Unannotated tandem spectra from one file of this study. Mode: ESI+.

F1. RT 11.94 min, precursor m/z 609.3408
218.149(213)
367.192(333)
463.260(201)
491.262(209)
549.271(213)
578.011(221)
609.335(2256)
609.339(9999)
609.342(9335)
609.346(2272)

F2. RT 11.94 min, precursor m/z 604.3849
121.068(2541)
163.078(3672)
177.132(9413)
178.134(1224)
207.105(2391)
263.168(6752)
475.231(2817)
475.238(1243)
531.303(1755)
604.387(9999)

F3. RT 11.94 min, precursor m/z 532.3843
107.084(5014)
161.098(2922)
163.110(3149)
515.354(3828)
515.365(9999)
516.366(3376)
516.377(2619)
532.382(6801)
532.385(4333)
532.389(2922)

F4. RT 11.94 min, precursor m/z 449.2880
363.218(936)
409.261(2023)
415.235(1161)
415.239(2771)
449.286(9999)
449.289(2959)
449.293(9887)

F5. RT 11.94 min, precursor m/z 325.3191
111.088(1697)
153.130(1742)
186.172(1493)
224.203(2353)
255.132(1493)
265.294(1697)
284.299(1063)
284.302(1153)
325.318(3530)
325.324(9999)

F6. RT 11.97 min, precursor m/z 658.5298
199.184(568)
199.191(263)
200.241(9999)
201.233(309)
201.246(1059)
202.247(271)

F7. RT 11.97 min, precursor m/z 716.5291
97.102(8525)
425.248(9999)
425.258(5522)
426.256(5620)
443.264(5288)
443.270(6381)
483.371(5380)
681.490(7953)
716.528(6000)
716.536(5288)

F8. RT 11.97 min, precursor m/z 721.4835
97.101(1693)
125.096(903)
135.118(1016)
386.185(395)
444.266(959)
478.388(889)
721.481(7280)
721.486(9999)
721.490(3230)
721.494(4089)

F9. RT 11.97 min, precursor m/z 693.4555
133.087(2162)
215.095(1567)
261.095(2054)
656.485(1405)
677.498(1351)
691.509(1378)
693.451(9999)
693.456(3054)
693.460(3027)
693.464(3271)

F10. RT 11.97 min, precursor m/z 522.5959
268.302(192)
522.597(2228)
522.600(9999)

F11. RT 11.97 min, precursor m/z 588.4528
128.144(267)
128.148(203)
130.159(2298)
130.161(9999)
130.163(3842)
131.162(301)
131.163(568)
131.165(869)

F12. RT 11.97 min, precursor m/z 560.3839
101.071(1052)
101.079(774)
102.092(7958)
102.093(9999)
102.095(1816)
102.127(701)
102.128(2531)
102.130(2032)
103.095(865)
103.132(697)

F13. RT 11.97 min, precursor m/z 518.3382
95.050(1031)
130.161(440)
147.117(581)
347.178(745)
403.241(4355)
404.235(503)
404.248(876)
459.303(9999)
460.306(2032)
460.319(644)

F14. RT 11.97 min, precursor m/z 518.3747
403.238(1217)
403.244(3352)
404.245(2522)
459.299(3352)
459.303(5888)
459.306(9999)
459.310(2505)
460.302(1555)
460.306(1998)
460.309(1828)

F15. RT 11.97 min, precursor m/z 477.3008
119.087(4711)
347.181(1631)
403.241(5082)
421.243(9999)
422.239(1872)
422.249(3423)
423.253(1666)
459.299(3169)
459.306(2719)
459.313(2062)

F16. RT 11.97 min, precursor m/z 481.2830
98.098(496)
119.085(374)
119.090(652)
175.045(503)
304.171(537)
424.258(388)
424.262(537)
464.414(462)
481.285(9999)
481.289(5039)

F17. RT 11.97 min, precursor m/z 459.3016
95.051(1925)
147.119(1214)
235.055(1703)
347.167(970)
347.178(5195)
348.183(1850)
403.244(9999)
404.241(1628)
404.248(2339)
459.303(3857)

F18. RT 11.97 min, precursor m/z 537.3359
142.062(657)
156.078(602)
350.238(941)
371.167(941)
411.188(973)
520.215(689)
535.361(973)
537.334(1827)
537.337(1499)
537.341(9999)

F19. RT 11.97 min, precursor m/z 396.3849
98.964(1357)
99.082(1133)
123.117(856)
128.072(830)
158.160(4045)
159.157(909)
357.148(1094)
396.381(2529)
396.385(9999)
396.388(3886)

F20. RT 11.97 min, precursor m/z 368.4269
197.200(130)
197.202(261)
324.338(391)
368.423(2607)
368.426(6357)
368.429(9999)
368.432(4526)

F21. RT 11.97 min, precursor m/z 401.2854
101.096(467)
111.009(797)
123.088(255)
200.080(882)
213.153(404)
281.241(489)
300.166(1084)
401.289(9999)

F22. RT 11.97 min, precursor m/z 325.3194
95.088(777)
111.118(2654)
137.024(939)
281.243(2103)
284.297(2846)
284.299(3496)
325.321(2783)
325.324(9999)

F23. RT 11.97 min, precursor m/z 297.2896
109.104(5061)
158.156(3870)
186.224(9051)
186.226(4464)
223.243(1727)
255.955(1727)
256.269(4763)
257.269(5596)
297.290(9999)
297.293(4346)

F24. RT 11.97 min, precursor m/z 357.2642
105.072(721)
111.046(1783)
357.262(9999)
357.265(8573)

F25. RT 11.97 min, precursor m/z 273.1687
272.154(195)
272.157(170)
272.159(372)
272.783(82)
273.135(567)
273.164(1443)
273.166(3076)
273.169(9999)
273.172(4436)

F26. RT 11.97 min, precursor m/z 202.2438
116.144(9095)
117.144(3757)
117.149(4672)
117.153(1458)
202.245(9999)

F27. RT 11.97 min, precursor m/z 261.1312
105.036(891)
152.986(452)
221.834(757)
261.131(6225)
261.133(9999)

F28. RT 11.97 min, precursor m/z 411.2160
145.067(1094)
175.097(1797)
355.135(508)
371.158(605)
371.170(957)
395.294(1484)
411.213(4004)
411.217(2265)
411.220(9999)

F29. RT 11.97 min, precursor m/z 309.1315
101.058(1435)
108.080(341)
119.062(682)
123.082(882)
150.081(835)
309.130(3601)
309.133(9999)
309.135(4094)

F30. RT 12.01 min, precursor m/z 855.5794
853.557(760)
853.636(829)
855.590(9999)

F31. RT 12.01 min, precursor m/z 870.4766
275.144(2900)
529.236(1755)
850.624(2671)
850.638(2634)
851.560(1603)
865.538(1640)
868.488(2213)
868.540(878)
870.478(9999)
870.487(2367)

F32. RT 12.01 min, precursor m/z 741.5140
100.080(2651)
103.039(3039)
127.119(2790)
137.096(2614)
181.125(2614)
383.203(3110)
741.509(3994)
741.513(7704)
741.517(9999)
741.522(2614)

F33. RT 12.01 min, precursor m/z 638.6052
97.102(1089)
111.118(682)
139.151(926)
283.266(2270)
312.887(122)
602.376(214)
636.639(305)
638.610(9999)

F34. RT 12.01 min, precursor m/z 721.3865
140.084(2228)
147.082(1766)
156.082(2174)
639.385(2744)
683.273(2500)
700.423(2010)
721.384(8695)
721.388(4592)
721.392(8285)
721.396(9999)

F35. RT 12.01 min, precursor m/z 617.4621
105.075(2988)
133.089(9999)
221.140(2408)
357.238(1920)
451.365(2225)
599.436(1920)
599.444(3261)
599.513(2103)
601.399(2073)
617.467(2988)

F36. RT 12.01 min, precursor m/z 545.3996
121.064(2541)
121.066(1987)
133.087(2475)
413.289(2737)
429.325(1987)
466.412(4528)
506.150(2573)
529.381(4853)
545.401(6318)
545.404(9999)

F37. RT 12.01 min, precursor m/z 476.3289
119.090(3178)
347.181(1546)
371.350(1632)
403.238(5947)
403.248(4035)
404.241(1772)
421.240(3825)
422.249(2868)
459.306(9999)
460.313(3474)

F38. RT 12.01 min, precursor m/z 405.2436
103.054(1318)
108.083(759)
119.088(3305)
120.089(749)
165.072(687)
328.209(623)
390.214(1012)
390.223(2519)
391.229(1634)
405.246(9999)

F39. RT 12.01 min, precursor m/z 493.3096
99.038(485)
101.063(471)
155.074(656)
226.880(456)
434.320(449)
448.158(514)
460.313(471)
493.310(3859)
493.313(4065)
493.317(9999)

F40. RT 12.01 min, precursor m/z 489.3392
107.046(2844)
135.085(1905)
263.129(1684)
315.197(1409)
392.289(1850)
487.361(1905)
489.334(1824)
489.338(2486)
489.341(9999)
489.345(1988)

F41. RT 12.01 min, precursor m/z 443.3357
199.077(1000)
299.162(1774)
361.176(2162)
385.273(1742)
401.159(355)
425.362(2290)
427.255(1290)
443.337(9999)

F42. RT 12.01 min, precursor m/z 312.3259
100.077(522)
312.325(3410)
312.328(3225)
312.331(9999)

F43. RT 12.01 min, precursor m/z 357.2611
135.070(1804)
357.259(1804)
357.265(9999)

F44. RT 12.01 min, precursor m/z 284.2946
129.114(325)
130.125(325)
198.222(387)
243.253(52)
267.252(434)
282.352(315)
284.294(3596)
284.297(9999)

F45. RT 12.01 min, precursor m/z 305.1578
235.103(159)
273.132(159)
305.159(9999)
305.161(8456)

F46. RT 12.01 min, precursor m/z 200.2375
114.131(78)
116.144(241)
116.146(926)
117.151(54)
200.238(9999)
200.241(9638)

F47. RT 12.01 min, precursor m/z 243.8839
208.100(9999)

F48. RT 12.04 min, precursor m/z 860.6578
97.102(3285)
117.093(3709)
117.094(1823)
133.083(3327)
133.089(9999)
221.142(2203)
385.369(2288)
860.659(4556)
860.664(7689)
860.668(5911)

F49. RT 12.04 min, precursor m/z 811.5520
118.109(1092)
217.105(1228)
253.224(1306)
317.240(1482)
417.276(2436)
811.557(9999)

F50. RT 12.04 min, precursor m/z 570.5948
570.592(1255)
570.596(5590)
570.600(9999)
570.603(4904)
570.607(4130)

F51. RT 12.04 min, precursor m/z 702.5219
139.076(3415)
157.088(2439)
227.135(3488)
383.210(9999)
383.213(6489)
401.219(2365)
667.487(5000)
682.480(2488)
700.569(3098)
702.524(4047)

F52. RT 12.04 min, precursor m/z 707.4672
95.087(2500)
97.102(1763)
101.061(2084)
131.069(2820)
211.098(1987)
371.170(1410)
705.526(2275)
707.458(3620)
707.466(8461)
707.475(9999)

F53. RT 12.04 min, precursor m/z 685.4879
97.101(9999)
97.102(4711)
99.125(3769)
157.090(3689)
213.114(4304)
227.130(6435)
227.132(3730)
383.206(4753)
401.222(9223)
511.404(5942)

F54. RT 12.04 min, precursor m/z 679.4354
109.103(3750)
463.287(3532)
511.140(4401)
516.326(3532)
639.449(3913)
640.425(3640)
677.477(3750)
679.429(4077)
679.437(9999)
679.441(8261)

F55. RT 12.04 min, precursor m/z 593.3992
97.102(399)
98.108(412)
99.082(671)
193.118(532)
237.050(418)
492.334(437)
553.305(431)
593.400(2900)
593.404(4204)
593.408(9999)

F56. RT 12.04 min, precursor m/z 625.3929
105.070(1896)
131.087(1106)
185.907(1355)
303.213(1760)
556.275(1241)
581.222(1151)
611.380(1265)
623.435(1874)
625.385(2754)
625.397(9999)

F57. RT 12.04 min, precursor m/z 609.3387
534.319(86)
592.130(210)
604.402(54)
607.331(102)
607.394(129)
609.339(1839)
609.342(9999)
609.346(5161)

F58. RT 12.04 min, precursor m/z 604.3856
121.068(3654)
163.074(2014)
163.080(4509)
177.132(9862)
219.140(2027)
263.168(3420)
263.173(4069)
475.245(1710)
531.303(3601)
604.391(9999)

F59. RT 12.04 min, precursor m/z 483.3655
123.117(1328)
145.105(909)
241.254(742)
269.216(778)
441.290(897)
444.322(993)
483.361(1961)
483.364(2176)
483.368(9999)
483.371(6064)

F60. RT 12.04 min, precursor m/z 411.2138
115.075(3999)
125.026(3000)
133.092(3200)
195.124(1650)
199.175(3149)
206.122(1700)
393.326(3300)
394.320(2450)
411.213(7948)
411.220(9999)

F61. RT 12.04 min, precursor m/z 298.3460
182.158(311)
186.226(668)
207.210(487)
210.228(305)
256.266(927)
257.269(538)
298.348(9999)

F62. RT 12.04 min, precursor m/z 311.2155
95.087(7350)
96.959(8137)
100.115(3137)
111.081(4213)
122.073(9999)
135.085(3431)
143.123(5194)
153.119(7744)
239.157(8915)
311.217(5095)

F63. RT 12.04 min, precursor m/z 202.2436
116.144(4662)
117.147(7507)
118.147(789)
202.247(9999)

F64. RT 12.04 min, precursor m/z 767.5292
137.135(140)
185.115(116)
397.329(138)
564.467(172)
643.532(120)
726.511(148)
767.526(5458)
767.531(9999)
767.535(3974)
767.539(2342)

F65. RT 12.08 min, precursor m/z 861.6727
113.134(1627)
119.087(1592)
131.071(1990)
133.089(9999)
177.115(3322)
200.241(2423)
201.244(1315)
213.116(1575)
861.665(4256)
861.675(3840)

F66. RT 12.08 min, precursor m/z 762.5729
109.100(3271)
109.101(2025)
133.103(2087)
199.133(3208)
199.135(5483)
309.283(2398)
762.570(3115)
762.574(5888)
762.578(9999)
762.583(3208)

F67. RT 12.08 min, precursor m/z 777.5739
99.118(603)
145.103(687)
370.187(790)
428.311(437)
775.599(520)
777.563(2600)
777.567(2573)
777.571(9999)
777.576(8466)
777.580(3884)

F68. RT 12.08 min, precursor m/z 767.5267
503.406(402)
641.365(91)
673.526(638)
765.514(429)
767.531(9999)

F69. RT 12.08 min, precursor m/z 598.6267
268.304(226)
507.574(124)
598.631(9999)

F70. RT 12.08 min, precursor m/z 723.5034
171.105(336)
349.065(346)
412.211(322)
589.204(294)
721.490(1662)
723.495(2335)
723.499(4812)
723.503(9975)
723.507(9999)
723.512(4267)

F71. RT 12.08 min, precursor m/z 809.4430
254.824(3318)
487.085(3056)
586.281(3974)
685.402(2358)
805.486(3581)
809.433(3405)
809.438(2270)
809.442(3581)
809.447(6811)
809.451(9999)

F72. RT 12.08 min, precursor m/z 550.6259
142.942(772)
548.616(214)
550.624(3525)
550.631(9999)

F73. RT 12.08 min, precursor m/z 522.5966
522.048(80)
522.362(80)
522.597(2885)
522.600(9999)
522.626(361)

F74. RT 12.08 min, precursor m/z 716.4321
105.070(8553)
105.072(9999)
105.090(3405)
586.288(3515)
595.353(3080)
661.060(3080)
699.423(3225)
716.426(3913)
716.431(6449)
716.439(7498)

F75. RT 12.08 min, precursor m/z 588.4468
97.102(8217)
125.098(7724)
227.130(7919)
315.183(5751)
315.189(5986)
383.315(4218)
383.321(9999)
483.368(8202)
484.379(2956)
553.412(4235)

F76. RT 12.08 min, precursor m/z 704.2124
149.049(1365)
223.069(3098)
371.103(9999)
372.099(1821)
372.105(5268)
373.103(2372)
429.089(1795)
430.095(1365)
445.122(4685)
446.123(2788)

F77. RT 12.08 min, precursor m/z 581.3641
96.055(665)
103.097(655)
112.054(838)
144.936(742)
384.250(992)
455.174(790)
579.406(790)
581.363(4094)
581.367(4421)
581.370(9999)

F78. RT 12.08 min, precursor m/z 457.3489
96.082(2409)
125.098(2086)
132.963(2446)
371.167(3310)
421.227(2481)
423.312(1870)
441.323(4748)
457.347(4929)
457.351(9999)
457.354(9999)

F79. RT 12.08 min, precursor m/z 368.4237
198.191(603)
215.216(615)
251.237(704)
282.281(615)
368.423(3364)
368.426(8905)
368.429(9999)

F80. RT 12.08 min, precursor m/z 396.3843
95.087(1220)
100.079(944)
142.125(1036)
157.146(978)
158.156(1887)
158.160(1461)
173.139(886)
357.154(920)
396.385(9999)
396.388(7836)

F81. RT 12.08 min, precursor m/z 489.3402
186.125(1847)
301.227(603)
391.195(786)
409.213(914)
413.199(1389)
452.144(804)
489.341(9999)

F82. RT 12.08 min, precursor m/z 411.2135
100.076(1999)
133.087(1807)
142.942(2313)
142.966(1999)
177.113(1686)
177.127(1807)
234.120(2193)
371.164(5108)
411.213(5662)
411.217(9999)

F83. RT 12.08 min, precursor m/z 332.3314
108.047(632)
117.074(303)
119.087(649)
119.088(438)
212.224(93)
240.270(101)
332.330(6010)
332.333(9999)
332.336(3642)

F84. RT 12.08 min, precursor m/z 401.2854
200.078(1027)
200.082(920)
201.085(507)
241.966(520)
284.995(1186)
299.165(786)
300.171(707)
303.237(680)
401.286(3571)
401.289(9999)

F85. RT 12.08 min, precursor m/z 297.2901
95.088(2959)
96.088(3625)
97.102(3750)
102.132(2749)
186.215(2583)
186.224(3000)
200.245(5000)
210.221(1875)
254.289(6581)
297.293(9999)

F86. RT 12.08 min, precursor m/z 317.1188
98.963(3025)
133.932(3164)
133.934(4846)
135.930(3530)
233.864(2213)
235.860(2073)
242.943(2073)
275.955(1932)
276.877(1960)
317.122(9999)

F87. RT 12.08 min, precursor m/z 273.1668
112.076(768)
242.118(414)
273.166(4082)
273.169(9999)

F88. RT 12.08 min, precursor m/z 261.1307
124.983(198)
170.098(438)
261.131(6352)
261.133(9999)

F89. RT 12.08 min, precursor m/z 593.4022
125.096(521)
171.101(828)
211.100(271)
231.062(677)
593.396(2346)
593.408(9999)

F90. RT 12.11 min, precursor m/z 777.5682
217.107(590)
501.373(504)
588.560(171)
591.043(179)
670.454(359)
758.551(282)
775.625(427)
777.576(9999)

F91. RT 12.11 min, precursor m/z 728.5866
99.118(1067)
133.085(843)
133.087(1071)
133.089(1071)
133.091(1221)
711.566(689)
712.570(640)
728.583(1723)
728.587(8212)
728.592(9999)

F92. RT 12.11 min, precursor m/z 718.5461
97.104(7817)
125.098(5737)
397.222(5786)
415.235(9999)
415.242(3476)
415.245(3960)
512.406(3122)
681.490(4746)
718.551(5556)
718.555(3020)

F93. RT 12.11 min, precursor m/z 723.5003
101.061(2347)
336.216(3927)
533.385(3158)
603.424(972)
721.473(2267)
721.490(9999)
721.592(1416)

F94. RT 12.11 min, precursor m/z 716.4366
99.087(1482)
105.069(1272)
105.070(9999)
105.072(2125)
106.074(1932)
119.050(1578)
121.062(1900)
147.080(2898)
713.448(2125)
716.439(2624)

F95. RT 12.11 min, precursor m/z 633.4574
133.087(5414)
133.089(2396)
171.099(2430)
470.108(2500)
536.330(2778)
547.037(2221)
633.453(2846)
633.457(9999)
633.461(2673)
633.465(2846)

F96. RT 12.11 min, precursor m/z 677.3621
96.922(2250)
156.078(1786)
441.227(1018)
483.107(1250)
675.168(1161)
677.354(1465)
677.358(2607)
677.362(3571)
677.366(4196)
677.371(9999)

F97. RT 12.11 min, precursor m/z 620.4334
121.066(3725)
133.089(3823)
151.115(3039)
165.094(4411)
177.110(3186)
265.171(2402)
491.287(2844)
603.404(2451)
603.420(3088)
620.440(9999)

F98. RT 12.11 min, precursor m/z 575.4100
109.101(5536)
121.068(5346)
133.089(5536)
173.085(4780)
177.115(4276)
369.261(4653)
559.391(8867)
575.407(4842)
575.411(6544)
575.415(9999)

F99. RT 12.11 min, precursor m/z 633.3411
98.040(1610)
150.064(1471)
156.082(2365)
386.182(1650)
573.298(1670)
633.334(2961)
633.338(2524)
633.342(6005)
633.346(9999)
633.350(2306)

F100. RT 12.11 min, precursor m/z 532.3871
121.066(5419)
147.080(3064)
199.144(2968)
336.178(2807)
515.361(9999)
515.368(3420)
532.382(6679)
532.385(9579)
532.389(8095)
532.393(7836)

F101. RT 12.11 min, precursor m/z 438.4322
95.085(774)
95.087(1157)
95.088(918)
102.092(759)
200.200(1330)
200.203(2350)
200.205(1084)
438.430(2350)
438.433(9999)
438.436(7997)

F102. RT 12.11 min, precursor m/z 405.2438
103.057(1160)
119.087(1440)
119.088(1328)
196.116(1056)
390.223(4462)
390.226(2632)
390.230(1704)
405.243(1872)
405.246(6074)
405.249(9999)

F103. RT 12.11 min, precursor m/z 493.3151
98.033(949)
98.106(739)
111.044(929)
142.062(609)
171.064(689)
411.217(719)
493.310(3916)
493.313(6991)
493.317(9999)
493.320(4775)

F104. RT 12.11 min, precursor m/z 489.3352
109.103(504)
208.986(523)
340.098(266)
383.241(578)
429.181(431)
430.085(532)
447.081(926)
455.234(440)
487.375(835)
489.341(9999)

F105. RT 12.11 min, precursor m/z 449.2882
101.063(654)
127.039(1088)
127.043(613)
186.084(668)
215.095(496)
245.145(572)
449.283(1356)
449.286(5151)
449.289(9999)
449.293(4792)

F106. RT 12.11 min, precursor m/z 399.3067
133.089(1820)
163.112(1843)
175.009(2247)
271.162(1843)
287.128(1686)
334.283(1640)
383.281(1753)
399.303(4248)
399.306(6694)
399.310(9999)

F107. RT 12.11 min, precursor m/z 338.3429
100.076(2145)
111.119(2070)
116.110(3567)
165.165(2394)
200.241(2145)
256.266(2494)
321.320(2369)
338.340(3940)
338.343(7055)
338.346(9999)

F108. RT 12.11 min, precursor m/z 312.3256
312.325(4924)
312.328(9999)
312.331(5117)
312.364(973)
312.711(168)

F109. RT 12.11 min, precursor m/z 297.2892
100.115(9999)
186.226(7570)
254.284(9323)
256.261(8917)
256.266(8646)
256.274(6758)
267.249(3379)

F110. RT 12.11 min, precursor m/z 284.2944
101.868(174)
284.294(4009)
284.297(9999)

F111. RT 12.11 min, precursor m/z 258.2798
102.092(2428)
240.273(792)
258.284(9999)

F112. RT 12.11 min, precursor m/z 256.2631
102.092(332)
187.191(815)
240.275(553)
256.264(9999)
256.266(4365)

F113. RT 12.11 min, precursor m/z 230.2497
212.238(612)
212.240(1170)
212.245(789)
213.240(1510)
230.248(4980)
230.251(9999)

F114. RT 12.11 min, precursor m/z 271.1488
201.047(8908)
213.010(8179)
271.149(9999)
271.151(9999)

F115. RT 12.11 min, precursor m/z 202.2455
116.144(3875)
117.149(2606)
118.150(846)
129.146(536)
202.247(9999)

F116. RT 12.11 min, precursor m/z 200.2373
114.128(56)
116.144(736)
116.146(875)
117.149(54)
200.238(9999)
200.241(7529)

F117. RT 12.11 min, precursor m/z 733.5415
199.138(330)
251.132(171)
431.229(233)
485.378(279)
668.361(324)
699.444(603)
733.544(5253)
733.548(9999)
733.552(3484)

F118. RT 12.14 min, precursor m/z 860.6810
99.118(3864)
109.101(3530)
200.238(6552)
200.243(5673)
293.239(3571)
441.300(4663)
825.618(4621)
860.673(9999)
860.678(4873)
860.682(4160)

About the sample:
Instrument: timsTOF fleX
Study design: Raw timsTOF fleX data were converted to open formats (mzML, imzML) with the TIMSCONVERT workflow to preserve ion mobility data. Samples include extracts from Penicillium atramentosum and Vibrio cholerae, alongside a methanol solvent control.
Method: timsTOF fleX
Run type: blank
Study: TIMSCONVERT Raw Data LC-TIMS-MS/MS MALDI-TIMS-qTOF-DD MAALDI-TIMS-qTOF-IMS
Tags: timsconvert, penicillium, vibrio cholerae
